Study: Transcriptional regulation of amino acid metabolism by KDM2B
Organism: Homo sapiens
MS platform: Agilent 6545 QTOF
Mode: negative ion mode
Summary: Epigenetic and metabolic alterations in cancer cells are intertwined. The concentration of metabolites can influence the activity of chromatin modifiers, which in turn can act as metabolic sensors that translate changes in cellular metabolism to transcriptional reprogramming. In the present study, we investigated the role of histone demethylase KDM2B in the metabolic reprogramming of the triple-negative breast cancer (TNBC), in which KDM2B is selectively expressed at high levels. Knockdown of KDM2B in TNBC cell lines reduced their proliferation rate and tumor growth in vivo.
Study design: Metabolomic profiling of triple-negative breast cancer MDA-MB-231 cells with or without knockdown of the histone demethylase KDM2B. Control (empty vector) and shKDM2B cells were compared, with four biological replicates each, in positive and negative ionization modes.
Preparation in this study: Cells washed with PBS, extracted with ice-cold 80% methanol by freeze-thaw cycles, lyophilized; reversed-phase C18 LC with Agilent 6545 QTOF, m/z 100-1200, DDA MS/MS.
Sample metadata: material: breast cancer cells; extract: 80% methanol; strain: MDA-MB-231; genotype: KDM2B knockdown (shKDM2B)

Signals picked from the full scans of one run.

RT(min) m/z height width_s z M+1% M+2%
1.46 412.999 4.7e4 3 - - -
1.46 800.028 4.7e4 3 - - -
1.46 370.888 4.1e4 3 - - -
1.46 613.927 4.1e4 3 - - -
1.46 723.829 4.0e4 11 - - -
1.46 617.939 4.0e4 11 - - -
1.46 655.023 3.8e4 3 - - -
1.46 576.911 3.8e4 13 - - -
1.46 803.929 3.7e4 6 - - -
1.46 234.030 3.6e4 3 - - -
1.46 601.902 3.5e4 13 - - -
1.47 162.022 2.4e5 6 - - -
1.47 587.927 1.3e5 13 - - -
1.47 169.998 1.1e5 6 - - -
1.47 665.871 1.0e5 8 - - -
1.47 609.909 9.8e4 11 - - -
1.47 302.049 9.4e4 3 - - -
1.47 244.923 8.5e4 7 - - -
1.47 514.053 8.0e4 3 - - -
1.47 307.932 7.9e4 6 - - -
1.47 496.904 6.5e4 3 - - -
1.47 129.054 5.9e4 22 - - -
1.47 637.876 3.6e4 3 - - -
1.47 873.990 3.6e4 3 - - -
1.48 249.974 3.2e5 5 - - -
1.48 309.977 2.0e5 5 - - -
1.48 261.963 1.7e5 4 - - -
1.48 327.917 1.6e5 5 - - -
1.48 266.005 1.5e5 4 - - -
1.48 258.005 1.4e5 7 - - -
1.48 305.935 1.3e5 6 - - -
1.48 389.918 8.5e4 4 - - -
1.48 319.922 7.2e4 4 - - -
1.48 385.876 6.1e4 4 - - -
1.48 292.827 5.8e4 8 - - -
1.48 367.936 5.5e4 7 - - -
1.48 279.987 5.2e4 6 - - -
1.48 445.832 3.7e4 3 - - -
1.50 116.034 3.5e5 3 - - -
1.50 271.956 1.5e5 5 - - -
1.50 211.999 1.4e5 4 - - -
1.50 214.032 1.2e5 4 - - -
1.50 263.960 1.1e5 4 - - -
1.50 244.022 1.0e5 4 - - -
1.50 329.914 9.5e4 4 - - -
1.50 182.021 8.5e4 4 - - -
1.50 386.762 8.2e4 6 - - -
1.50 331.959 8.2e4 4 - - -
1.50 387.873 6.4e4 4 - - -
1.50 346.817 5.6e4 11 - - -
1.50 230.047 4.9e4 3 - - -
1.50 205.839 4.2e4 9 - - -
1.50 171.995 4.1e4 6 - - -
1.50 207.836 3.8e4 11 - - -
1.50 379.877 3.5e4 4 - - -
1.50 302.856 3.5e4 8 - - -
1.51 330.802 2.0e5 6 - - -
1.51 328.804 1.8e5 6 - - -
1.51 98.954 1.5e5 13 - - -
1.51 384.718 9.8e4 6 - - -
1.51 324.762 9.4e4 6 - - -
1.51 262.988 7.0e4 4 - - -
1.51 392.802 6.1e4 6 - - -
1.51 444.674 5.5e4 6 - - -
1.51 290.855 4.9e4 8 - - -
1.51 538.962 4.5e4 8 - - -
1.51 382.722 4.5e4 6 - - -
1.51 337.946 4.4e4 5 - - -
1.51 316.832 4.4e4 9 - - -
1.51 446.718 4.3e4 6 - - -
1.51 725.825 4.3e4 9 - - -
1.51 390.115 4.2e4 5 - - -
1.51 450.761 4.1e4 4 - - -
1.51 226.816 3.6e4 7 - - -
1.52 217.029 2.9e5 6 - - -
1.52 198.917 2.2e5 10 - - -
1.52 222.915 1.7e5 8 - - -
1.52 326.759 1.7e5 6 - - -
1.52 234.894 1.5e5 11 - - -
1.52 286.861 1.5e5 8 - - -
1.52 140.912 1.5e5 8 - - -
1.52 288.859 1.5e5 8 - - -
1.52 388.759 1.3e5 6 - - -
1.52 298.887 9.3e4 9 - - -
1.52 316.948 7.4e4 8 - - -
1.52 390.757 7.4e4 7 - - -
1.52 178.017 7.0e4 4 - - -
1.52 170.832 6.8e4 4 - - -
1.52 354.849 5.7e4 7 - - -
1.52 364.878 5.5e4 9 - - -
1.52 216.035 5.4e4 6 - - -
1.52 289.058 4.1e4 4 - - -
1.52 366.874 4.0e4 8 - - -
1.53 134.942 2.8e5 8 - - -
1.53 162.838 2.7e5 8 - - -
1.53 231.098 2.2e5 4 - - -
1.53 238.931 2.1e5 10 - - -
1.53 228.902 1.9e5 10 - - -
1.53 306.919 1.4e5 8 - - -
1.53 199.037 1.1e5 4 - - -
1.53 235.039 1.1e5 4 - - -
1.53 296.889 9.4e4 8 - - -
1.53 280.874 8.9e4 7 - - -
1.53 296.044 8.6e4 3 - - -
1.53 506.156 7.7e4 4 1 29 -
1.53 314.835 6.5e4 10 - - -
1.53 238.085 6.0e4 4 - - -
1.53 174.029 5.9e4 3 - - -
1.53 340.871 5.8e4 4 - - -
1.53 374.906 5.5e4 8 - - -
1.53 503.959 5.2e4 15 - - -
1.53 274.062 5.2e4 4 - - -
1.53 338.785 5.2e4 7 - - -
1.53 168.835 5.1e4 4 - - -
1.53 242.078 5.0e4 4 - - -
1.53 356.846 4.5e4 8 - - -
1.53 229.047 4.4e4 4 - - -
1.53 298.040 4.1e4 4 - - -
1.53 172.829 3.5e4 4 - - -
1.54 166.995 2.8e5 5 - - -
1.54 264.973 1.8e5 5 - - -
1.54 282.914 1.4e5 5 - - -
1.54 194.058 1.4e5 4 - - -
1.54 230.899 1.3e5 8 - - -
1.54 119.945 1.0e5 10 - - -
1.54 320.092 1.0e5 5 - - -
1.54 213.001 9.6e4 4 - - -
1.54 284.910 9.3e4 4 - - -
1.54 244.897 7.6e4 4 - - -
1.54 258.873 5.4e4 10 - - -
1.54 100.007 5.2e4 8 - - -
1.54 497.103 5.2e4 5 - - -
1.54 384.935 4.0e4 8 - - -
1.54 252.017 3.6e4 3 - - -
1.55 176.036 1.3e5 10 - - -
1.55 281.054 7.5e4 4 - - -
1.55 188.092 7.4e4 3 - - -
1.55 308.916 5.3e4 6 - - -
1.55 290.903 4.5e4 8 - - -
1.55 208.082 4.5e4 9 - - -
1.55 254.926 4.3e4 8 - - -
1.57 243.062 2.7e5 4 - - -
1.57 521.927 2.0e5 3 - - -
1.57 514.058 9.9e4 4 - - -
1.57 240.928 9.3e4 4 - - -
1.57 577.890 8.7e4 4 - - -
1.57 299.037 6.8e4 4 - - -
1.57 536.042 6.0e4 3 - - -
1.57 646.035 5.7e4 4 - - -
1.57 504.943 5.4e4 11 - - -
1.57 604.906 5.1e4 7 1 40 -
1.57 198.053 4.2e4 3 - - -
1.57 586.060 4.0e4 6 - - -
1.57 637.848 3.8e4 3 - - -
1.58 466.015 3.2e5 4 1 13 -
1.58 693.119 3.1e5 4 - - -
1.58 472.001 2.9e5 4 1 14 31
1.58 382.032 2.7e5 4 - - -
1.58 519.931 2.0e5 4 - - -
1.58 715.099 1.9e5 3 - - -
1.58 523.973 1.8e5 4 - - -
1.58 579.888 1.2e5 4 - - -
1.58 492.077 1.0e5 4 - - -
1.58 773.059 9.5e4 2 - - -
1.58 581.933 8.7e4 4 - - -
1.58 683.150 7.7e4 3 - - -
1.58 875.034 7.6e4 4 - - -
1.58 539.990 7.4e4 5 - - -
1.58 610.056 7.0e4 5 - - -
1.58 501.991 6.9e4 3 - - -
1.58 897.014 6.8e4 3 - - -
1.58 583.930 6.7e4 4 - - -
1.58 525.972 5.2e4 4 - - -
1.58 531.958 4.3e4 4 - - -
1.58 392.061 4.1e4 3 - - -
1.58 668.016 3.9e4 5 - - -
1.58 594.878 3.9e4 10 - - -
1.59 142.995 3.3e5 8 - - -
1.59 170.943 2.5e5 10 - - -
1.59 195.810 2.4e5 10 - - -
1.59 232.944 1.3e5 9 - - -
1.59 245.031 1.1e5 4 - - -
1.59 394.045 1.0e5 4 - - -
1.59 434.065 6.2e4 5 - - -
1.59 219.009 6.2e4 3 - - -
1.59 358.033 5.7e4 4 - - -
1.59 337.054 5.1e4 4 - - -
1.59 853.053 4.9e4 4 - - -
1.59 416.027 4.7e4 4 - - -
1.59 309.040 3.6e4 4 - - -
1.59 201.801 3.5e4 9 - - -
1.60 180.972 3.1e5 7 - - -
1.60 248.040 2.4e5 3 - - -
1.60 410.027 1.8e5 4 - - -
1.60 173.006 1.4e5 5 - - -
1.60 384.031 1.1e5 5 - - -
1.60 137.034 9.6e4 3 - - -
1.60 228.064 9.0e4 20 - - -
1.60 244.923 6.4e4 3 - - -
1.60 210.983 4.6e4 8 - - -
1.60 170.023 4.2e4 3 - - -
1.60 301.065 4.0e4 3 - - -
1.61 244.094 5.7e4 5 - - -
1.62 675.122 2.4e5 3 - - -
1.62 166.050 1.4e5 3 - - -
1.62 454.004 1.0e5 2 - - -
1.62 680.109 8.7e4 2 - - -
1.62 732.060 8.0e4 3 - - -
1.64 206.066 3.4e5 4 - - -
1.64 813.073 3.4e5 8 1 30 -
1.64 360.048 3.4e5 3 - - -
1.64 733.119 3.1e5 5 1 24 -
1.64 964.209 2.8e5 3 1 46 -
1.64 835.057 1.8e5 3 - - -
1.64 755.100 1.5e5 3 - - -
1.64 651.116 1.3e5 6 - - -
1.64 710.079 9.9e4 6 - - -
1.64 980.723 8.3e4 5 - - -
1.64 665.151 8.2e4 3 - - -
1.64 193.034 6.6e4 6 - - -
1.65 667.133 3.4e5 4 1 23 -
1.65 1084.776 2.0e5 3 2 113 -
1.65 931.236 1.9e5 3 2 96 -
1.65 305.087 1.6e5 6 - - -
1.65 111.019 1.3e5 7 - - -
1.65 254.078 1.2e5 5 - - -
1.65 611.143 1.0e5 4 - - -
1.65 791.104 7.7e4 4 - - -
1.65 942.729 7.7e4 3 - - -
1.65 162.048 4.9e4 5 - - -
1.66 1073.786 3.2e5 3 2 86 -
1.66 260.070 3.2e5 5 - - -
1.66 320.055 2.5e5 6 - - -
1.66 629.155 2.5e5 4 - - -
1.66 920.745 2.1e5 4 1 64 -
1.66 538.146 1.2e5 3 - - -
1.66 661.146 1.1e5 3 - - -
1.66 866.659 1.1e5 5 - - -
1.66 321.063 9.5e4 6 - - -
1.66 337.082 8.3e4 4 - - -
1.66 677.140 7.7e4 3 - - -
1.67 1098.258 2.2e5 3 2 90 -
1.67 370.056 1.7e5 5 - - -
1.67 945.219 1.6e5 4 - - -
1.67 749.100 9.9e4 8 - - -
1.67 99.007 8.2e4 10 - - -
1.67 314.101 8.2e4 9 - - -
1.67 274.105 7.8e4 6 - - -
1.67 160.006 6.0e4 3 - - -
1.67 88.039 5.7e4 6 - - -
1.68 130.050 2.9e5 6 - - -
1.68 419.445 1.5e5 4 - - -
1.68 584.046 1.2e5 6 2 45 -
1.68 406.039 1.1e5 5 - - -
1.68 555.106 1.0e5 5 - - -
1.68 1109.245 9.5e4 3 2 87 -
1.68 369.071 5.4e4 5 - - -
1.68 877.650 5.1e4 6 - - -
1.69 248.023 3.2e5 7 - - -
1.69 662.603 2.6e5 3 - - -
1.69 708.108 2.2e5 5 - - -
1.69 760.078 1.9e5 6 - - -
1.69 752.134 1.6e5 3 - - -
1.69 249.055 1.6e5 5 - - -
1.69 506.155 1.6e5 2 - - -
1.69 692.112 1.2e5 4 - - -
1.69 744.128 1.2e5 4 - - -
1.69 126.997 1.2e5 5 - - -
1.69 1001.172 8.1e4 3 - - -
1.69 595.150 8.0e4 6 - - -
1.69 955.705 6.6e4 3 - - -
1.69 726.117 6.3e4 3 - - -
1.69 578.026 5.5e4 4 - - -
1.69 102.018 4.8e4 24 - - -
1.71 125.000 3.5e5 6 - - -
1.71 278.125 2.9e5 8 1 13 -
1.71 730.091 2.9e5 6 1 22 -
1.71 503.107 1.8e5 4 - - -
1.71 418.091 1.5e5 6 - - -
1.71 576.030 1.1e5 6 - - -
1.71 204.033 1.0e5 5 - - -
1.71 363.098 8.2e4 3 - - -
1.71 774.114 5.5e4 4 - - -
1.71 782.058 4.9e4 4 - - -
1.72 159.046 2.0e5 6 - - -
1.72 377.113 1.8e5 4 - - -
1.72 440.072 1.6e5 4 - - -
1.72 1013.153 8.8e4 3 - - -
1.72 221.047 6.2e4 3 - - -
1.72 836.058 4.3e4 5 - - -
1.73 720.059 3.2e5 5 1 24 27
1.73 396.045 3.1e5 5 - - -
1.73 189.020 2.5e5 22 - - -
1.73 164.038 2.2e5 10 - - -
1.73 172.029 1.6e5 6 - - -
1.73 679.106 1.1e5 3 - - -
1.73 231.999 7.8e4 3 - - -
1.73 412.019 5.0e4 3 - - -
1.73 166.013 4.9e4 6 - - -
1.73 857.035 4.6e4 3 - - -
1.74 269.025 2.5e5 4 - - -
1.74 448.018 1.1e5 3 - - -
1.74 244.050 8.9e4 4 - - -
1.74 313.051 8.5e4 3 - - -
1.74 445.973 6.2e4 3 - - -
1.74 443.975 6.0e4 3 - - -
1.74 454.004 4.1e4 5 - - -
1.75 542.067 3.4e5 3 1 17 -
1.75 129.018 3.3e5 6 - - -
1.75 854.129 1.7e5 3 - - -
1.75 474.104 1.2e5 2 - - -
1.75 628.057 1.2e5 6 - - -
1.75 876.113 8.9e4 3 - - -
1.75 424.977 6.4e4 10 - - -
1.75 618.064 6.4e4 2 - - -
1.75 279.034 5.0e4 3 - - -
1.75 648.931 4.6e4 4 - - -
1.75 431.091 4.1e4 10 - - -
1.76 401.016 3.6e5 8 1 13 -
1.76 256.094 2.2e5 5 - - -
1.76 332.961 1.6e5 6 - - -
1.76 325.015 1.3e5 4 - - -
1.76 204.941 9.5e4 5 - - -
1.76 381.030 8.5e4 3 - - -
1.76 330.916 7.5e4 6 - - -
1.76 564.049 7.2e4 4 - - -
1.76 528.974 6.6e4 18 - - -
1.76 884.068 6.2e4 4 - - -
1.76 88.002 6.1e4 35 - - -
1.76 361.038 6.1e4 3 - - -
1.76 413.080 5.2e4 4 - - -
1.76 712.112 4.4e4 3 - - -
1.76 572.081 3.8e4 4 - - -
1.78 359.048 2.1e5 4 - - -
1.78 390.945 1.0e5 5 - - -
1.78 199.071 7.2e4 5 - - -
1.78 619.037 7.1e4 3 - - -
1.78 588.075 6.7e4 16 - - -
1.78 235.008 5.6e4 4 - - -
1.78 603.965 4.9e4 13 - - -
1.78 741.980 4.4e4 4 - - -
1.78 185.056 4.0e4 5 - - -
1.78 315.033 3.6e4 4 - - -
1.78 266.942 3.6e4 5 - - -
1.79 213.001 3.6e5 6 - - -
1.79 216.019 2.1e5 6 - - -
1.79 368.963 1.7e5 6 - - -
1.79 275.022 1.6e5 5 - - -
1.79 408.011 1.5e5 4 - - -
1.79 203.048 1.5e5 4 - - -
1.79 448.992 1.4e5 4 - - -
1.79 293.032 1.1e5 5 - - -
1.79 291.053 1.1e5 5 - - -
1.79 719.999 1.1e5 3 - - -
1.79 585.929 6.6e4 9 - - -
1.79 286.934 6.3e4 4 - - -
1.79 524.988 5.9e4 4 - - -
1.79 463.999 4.4e4 11 - - -
1.79 503.006 3.9e4 4 - - -
1.79 617.004 3.7e4 5 - - -
1.79 289.936 3.6e4 6 - - -
1.79 292.036 3.6e4 4 - - -
1.80 280.989 3.3e5 6 1 7 -
1.80 306.936 1.0e5 6 - - -
1.80 328.919 1.0e5 6 - - -
1.80 261.023 9.8e4 4 - - -
1.80 225.061 9.1e4 22 - - -
1.80 338.988 7.8e4 7 - - -
1.80 308.934 6.8e4 6 - - -
1.80 604.905 5.6e4 22 - - -
1.80 348.976 5.6e4 6 - - -
1.80 296.963 5.5e4 4 - - -
1.80 228.064 5.2e4 11 - - -
1.80 263.021 5.0e4 5 - - -
1.80 625.947 4.7e4 14 - - -
1.80 549.952 4.6e4 10 - - -
1.80 460.953 3.8e4 8 - - -
1.80 412.927 3.7e4 5 - - -
1.80 264.952 3.5e4 5 - - -
1.81 507.139 7.9e4 6 1 31 -
1.81 265.087 3.6e4 4 - - -
1.82 289.067 2.2e5 4 - - -
1.83 302.099 2.3e5 5 - - -
1.83 243.062 1.6e5 6 - - -
1.83 198.917 1.2e5 11 - - -
1.83 434.134 1.1e5 4 1 14 -
1.83 152.882 8.2e4 9 - - -
1.83 295.070 6.4e4 6 - - -
1.83 170.943 5.9e4 6 - - -
1.83 368.079 5.6e4 3 - - -
1.83 256.876 3.6e4 9 - - -
1.83 119.945 3.5e4 8 - - -
1.83 499.975 3.5e4 9 - - -
1.85 142.995 3.4e5 11 - - -
1.85 164.956 2.8e5 9 - - -
1.85 660.156 7.9e4 4 - - -
1.85 166.050 7.6e4 4 - - -
1.85 234.894 7.1e4 6 - - -
1.85 212.886 6.7e4 7 - - -
1.85 682.140 5.1e4 4 1 24 -
